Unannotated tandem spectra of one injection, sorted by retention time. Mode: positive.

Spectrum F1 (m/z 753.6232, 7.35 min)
109.105 : 33
121.105 : 32
135.121 : 82
149.137 : 118
163.153 : 98
169.127 : 34
177.169 : 77
181.128 : 45
191.185 : 41
195.144 : 106
203.185 : 33
209.160 : 70
217.201 : 33
223.176 : 40
235.175 : 36
245.234 : 45
249.192 : 88
263.208 : 82
277.224 : 35
323.283 : 117
324.286 : 35
341.294 : 166
342.297 : 48
359.305 : 1000
360.308 : 280
361.311 : 42

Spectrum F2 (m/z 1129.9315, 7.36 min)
195.144 : 31
323.283 : 46
341.294 : 137
342.297 : 38
359.305 : 1000
360.308 : 268
361.311 : 33

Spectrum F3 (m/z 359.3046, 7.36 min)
81.073 : 231
93.073 : 287
95.089 : 473
105.036 : 161
105.073 : 109
107.089 : 544
109.104 : 502
119.089 : 161
121.105 : 653
123.120 : 188
133.105 : 218
135.120 : 1000
136.125 : 91
147.121 : 225
149.137 : 779
151.116 : 110
159.122 : 122
161.137 : 185
163.079 : 124
163.116 : 121
163.153 : 372
167.112 : 144
175.153 : 169
177.133 : 165
177.169 : 168
181.128 : 144
187.153 : 90
189.170 : 208
195.144 : 263
203.185 : 144
209.160 : 91
235.174 : 91
249.191 : 156
263.208 : 128
323.283 : 126
359.304 : 428

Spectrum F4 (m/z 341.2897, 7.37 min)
81.073 : 62
91.056 : 49
93.073 : 107
95.089 : 69
105.037 : 1000
105.074 : 132
107.088 : 131
109.104 : 187
119.089 : 89
121.103 : 137
123.084 : 147
131.089 : 90
133.106 : 103
135.121 : 140
137.099 : 67
145.106 : 76
147.121 : 142
149.136 : 81
157.108 : 81
159.122 : 177
161.138 : 132
163.080 : 572
163.150 : 58
164.083 : 67
171.121 : 95
173.140 : 94
175.153 : 49
187.152 : 144
199.153 : 82
209.086 : 101
213.171 : 193
227.187 : 68
229.202 : 88
241.200 : 103
323.282 : 407
324.286 : 68

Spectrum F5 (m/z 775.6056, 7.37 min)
133.089 : 65
177.118 : 31
359.302 : 125
360.308 : 31
399.298 : 1000
400.302 : 304
401.301 : 44
415.262 : 54
433.274 : 55
755.550 : 64
771.982 : 225
772.484 : 173
772.984 : 62

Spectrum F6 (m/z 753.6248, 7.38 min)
95.089 : 30
109.104 : 40
121.105 : 36
135.121 : 83
137.136 : 32
149.137 : 139
151.116 : 42
163.153 : 118
169.127 : 37
177.169 : 87
181.128 : 59
191.185 : 46
195.144 : 130
203.185 : 38
205.165 : 33
209.160 : 77
217.202 : 35
223.176 : 44
235.175 : 43
245.234 : 47
249.193 : 95
263.209 : 84
277.225 : 35
323.283 : 138
324.286 : 33
341.294 : 152
342.296 : 47
359.305 : 1000
360.309 : 287
361.311 : 33
749.972 : 43
750.474 : 43

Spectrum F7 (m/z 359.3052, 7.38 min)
81.073 : 322
93.073 : 280
95.089 : 610
105.037 : 147
105.073 : 129
107.089 : 521
109.104 : 499
119.089 : 139
121.105 : 692
123.120 : 158
133.105 : 238
135.121 : 1000
145.105 : 103
147.121 : 264
149.137 : 725
151.116 : 110
153.096 : 113
159.120 : 104
161.138 : 235
163.080 : 214
163.117 : 149
163.154 : 488
167.113 : 119
175.154 : 167
177.133 : 183
177.169 : 166
181.128 : 161
189.170 : 225
195.144 : 189
203.186 : 98
235.176 : 104
249.191 : 122
263.208 : 110
323.283 : 96
341.295 : 91
359.305 : 474

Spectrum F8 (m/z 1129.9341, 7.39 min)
163.153 : 30
195.144 : 32
209.160 : 33
223.176 : 30
245.233 : 32
249.193 : 39
323.283 : 51
341.294 : 160
342.298 : 40
359.305 : 1000
360.309 : 253
361.311 : 37

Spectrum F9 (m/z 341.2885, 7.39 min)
95.089 : 96
105.037 : 1000
106.040 : 40
107.089 : 61
109.068 : 40
119.088 : 75
121.104 : 56
123.046 : 53
125.099 : 60
133.106 : 69
135.121 : 67
137.098 : 51
145.107 : 63
147.123 : 66
149.137 : 56
157.107 : 61
159.121 : 73
161.136 : 57
163.080 : 625
163.154 : 49
164.084 : 63
169.091 : 40
173.136 : 69
175.034 : 43
181.089 : 68
183.067 : 63
187.151 : 70
193.088 : 44
201.172 : 42
209.084 : 109
213.169 : 104
215.184 : 46
227.185 : 74
241.206 : 53
323.281 : 105
339.190 : 56

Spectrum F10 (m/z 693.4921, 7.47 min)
113.062 : 15
115.080 : 15
123.045 : 29
123.084 : 15
124.082 : 16
133.090 : 47
139.008 : 12
163.076 : 11
177.117 : 22
179.110 : 19
181.088 : 19
183.069 : 12
195.103 : 15
197.081 : 21
209.086 : 23
211.097 : 18
221.115 : 15
251.132 : 18
267.127 : 17
271.123 : 13
293.140 : 11
305.177 : 12
319.232 : 19
323.147 : 14
323.189 : 12
329.163 : 21
333.175 : 11
341.279 : 12
349.202 : 13
357.162 : 11
361.207 : 15
367.184 : 15
369.190 : 11
691.417 : 21
691.924 : 14
693.493 : 1000

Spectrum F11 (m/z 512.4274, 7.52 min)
85.103 : 276
89.063 : 575
95.090 : 352
121.065 : 306
123.046 : 976
123.084 : 608
124.087 : 244
133.088 : 1000
137.060 : 530
137.099 : 279
153.057 : 256
169.090 : 244
177.114 : 532
179.075 : 305
179.112 : 319
181.087 : 553
193.087 : 369
195.104 : 442
197.084 : 488
209.086 : 602
223.098 : 477
237.117 : 381
239.090 : 253
251.131 : 334
253.109 : 242
253.143 : 287
255.130 : 256
267.126 : 665
269.142 : 264
295.157 : 291
307.153 : 271
311.155 : 317
323.154 : 435
325.170 : 325
509.345 : 258
510.350 : 251

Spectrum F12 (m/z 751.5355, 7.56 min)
95.051 : 11
123.046 : 19
123.085 : 18
133.088 : 13
137.059 : 19
144.080 : 12
177.093 : 10
177.125 : 16
193.089 : 10
195.104 : 16
195.142 : 12
197.084 : 17
209.083 : 16
211.100 : 13
221.120 : 13
223.099 : 14
237.117 : 13
239.094 : 14
255.125 : 15
265.147 : 10
267.123 : 10
271.123 : 10
293.143 : 10
339.149 : 11
341.297 : 13
359.304 : 28
360.308 : 15
375.256 : 10
387.207 : 11
415.204 : 11
588.414 : 10
749.367 : 10
749.444 : 11
749.524 : 25
749.963 : 12
751.535 : 1000

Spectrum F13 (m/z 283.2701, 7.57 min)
67.057 : 178
69.073 : 520
79.057 : 170
81.073 : 502
83.051 : 88
83.089 : 625
91.057 : 127
93.073 : 850
95.089 : 899
97.067 : 596
97.104 : 456
105.072 : 94
107.088 : 857
109.104 : 380
111.083 : 280
111.121 : 121
121.105 : 655
123.082 : 182
123.120 : 90
125.099 : 194
135.120 : 1000
136.122 : 81
137.137 : 103
139.117 : 343
149.136 : 451
153.129 : 99
157.022 : 84
159.121 : 85
163.152 : 329
167.147 : 103
177.168 : 191
191.185 : 110
195.177 : 78
205.196 : 98
209.082 : 71
247.250 : 88

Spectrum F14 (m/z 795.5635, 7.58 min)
89.062 : 7
97.067 : 10
115.078 : 9
123.047 : 14
123.083 : 7
133.089 : 13
137.060 : 5
165.093 : 9
166.096 : 6
181.089 : 12
197.083 : 11
209.084 : 16
211.100 : 9
213.049 : 7
223.100 : 12
237.116 : 14
279.130 : 6
283.124 : 8
293.176 : 7
311.154 : 7
323.157 : 8
339.185 : 6
385.350 : 7
397.193 : 6
403.204 : 6
411.213 : 5
415.203 : 7
443.235 : 5
499.352 : 8
501.360 : 7
792.412 : 6
792.606 : 8
793.435 : 9
793.558 : 8
793.617 : 8
795.563 : 1000

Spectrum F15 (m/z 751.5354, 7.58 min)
97.067 : 5
99.047 : 6
113.062 : 7
123.045 : 23
133.089 : 18
137.062 : 8
157.090 : 5
177.094 : 7
179.111 : 8
209.083 : 12
211.097 : 8
223.100 : 15
237.119 : 7
251.132 : 6
255.126 : 10
267.125 : 6
295.156 : 9
329.164 : 10
341.169 : 5
357.286 : 6
359.305 : 9
367.214 : 6
371.188 : 7
379.188 : 5
385.185 : 5
415.200 : 7
443.235 : 7
749.401 : 5
749.465 : 11
749.519 : 14
751.536 : 1000

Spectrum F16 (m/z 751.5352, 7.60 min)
89.064 : 7
123.045 : 8
123.083 : 6
133.089 : 14
177.116 : 6
197.084 : 8
209.085 : 7
237.117 : 7
251.129 : 7
255.125 : 5
748.590 : 6
749.373 : 6
749.516 : 7
751.535 : 1000

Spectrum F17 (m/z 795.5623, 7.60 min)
89.063 : 7
123.045 : 15
123.084 : 8
133.089 : 9
179.074 : 5
181.089 : 7
193.091 : 5
195.104 : 6
197.084 : 7
209.084 : 9
237.116 : 6
253.110 : 6
385.358 : 8
792.620 : 6
795.563 : 1000

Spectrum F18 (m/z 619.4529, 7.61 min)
123.045 : 5
133.091 : 6
209.083 : 6
393.983 : 6
413.990 : 7
415.984 : 6
455.994 : 6
476.005 : 9
478.000 : 25
540.019 : 51
558.028 : 12
617.432 : 11
619.454 : 1000

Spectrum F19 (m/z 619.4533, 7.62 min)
133.088 : 7
393.979 : 8
413.986 : 10
415.981 : 7
455.995 : 7
476.007 : 9
478.000 : 16
540.019 : 37
558.030 : 14
617.430 : 9
619.454 : 1000

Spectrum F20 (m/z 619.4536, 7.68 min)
478.001 : 10
540.019 : 20
558.030 : 8
619.453 : 1000

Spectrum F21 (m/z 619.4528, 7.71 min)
478.002 : 7
540.018 : 21
558.032 : 7
619.453 : 1000

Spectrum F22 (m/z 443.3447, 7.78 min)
137.099 : 21
165.095 : 386
166.099 : 32
443.344 : 1000

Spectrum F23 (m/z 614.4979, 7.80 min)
89.062 : 639
97.067 : 82
99.120 : 108
123.045 : 308
123.082 : 127
127.150 : 87
133.089 : 1000
137.062 : 94
177.117 : 463
179.071 : 100
181.087 : 239
183.069 : 113
183.215 : 115
193.088 : 124
195.103 : 132
197.083 : 117
209.085 : 114
221.141 : 130
223.099 : 122
237.113 : 104
253.108 : 84
265.167 : 91
267.129 : 119
309.176 : 88
311.153 : 140
311.260 : 122
313.165 : 184
323.153 : 98
325.207 : 622
326.213 : 142
329.162 : 139
341.165 : 99
355.290 : 309
369.197 : 110
597.466 : 271
614.497 : 154

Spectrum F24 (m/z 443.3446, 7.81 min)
137.100 : 22
165.095 : 471
166.098 : 36
443.344 : 1000

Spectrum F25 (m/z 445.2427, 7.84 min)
165.095 : 292
179.073 : 62
259.040 : 70
315.104 : 73
333.115 : 42
389.178 : 102
443.344 : 1000
445.242 : 206

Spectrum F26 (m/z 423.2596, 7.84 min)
134.987 : 179
152.998 : 311
162.983 : 342
180.994 : 1000
181.997 : 35
199.005 : 80
237.057 : 48

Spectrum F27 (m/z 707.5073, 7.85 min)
99.046 : 8
123.045 : 34
123.085 : 15
133.088 : 12
137.061 : 22
139.010 : 8
139.078 : 10
165.056 : 9
177.120 : 8
181.090 : 13
195.105 : 14
197.085 : 19
207.108 : 8
209.083 : 16
211.099 : 10
237.115 : 15
253.107 : 8
255.125 : 17
271.119 : 13
309.139 : 10
323.159 : 10
329.161 : 19
339.156 : 12
345.162 : 12
357.156 : 10
383.177 : 10
389.180 : 21
395.215 : 8
403.198 : 9
407.235 : 9
411.208 : 9
445.243 : 163
446.248 : 48
447.242 : 9
705.395 : 16
707.507 : 1000

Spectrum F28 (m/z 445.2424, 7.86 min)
165.095 : 186
179.072 : 107
259.040 : 86
315.104 : 106
333.115 : 59
389.178 : 125
443.344 : 1000
445.242 : 252

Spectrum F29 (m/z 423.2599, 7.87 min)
134.987 : 212
152.998 : 369
162.983 : 410
180.994 : 1000
181.997 : 35
199.004 : 83
237.057 : 39

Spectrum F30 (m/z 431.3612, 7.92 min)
95.088 : 52
97.068 : 53
109.068 : 33
109.104 : 34
111.083 : 43
121.104 : 50
123.044 : 47
123.083 : 52
125.063 : 31
135.081 : 42
137.060 : 48
151.079 : 1000
152.082 : 135
161.099 : 34
163.079 : 36
165.096 : 147
169.090 : 31
177.095 : 73
191.109 : 60
203.110 : 41
205.127 : 44
209.084 : 72
217.126 : 44
221.123 : 91
429.318 : 60

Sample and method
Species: Homo sapiens
MS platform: maXis
Material: feces (swab extract)
Extract: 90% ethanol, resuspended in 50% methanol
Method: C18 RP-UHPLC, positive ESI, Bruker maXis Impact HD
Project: feeding study
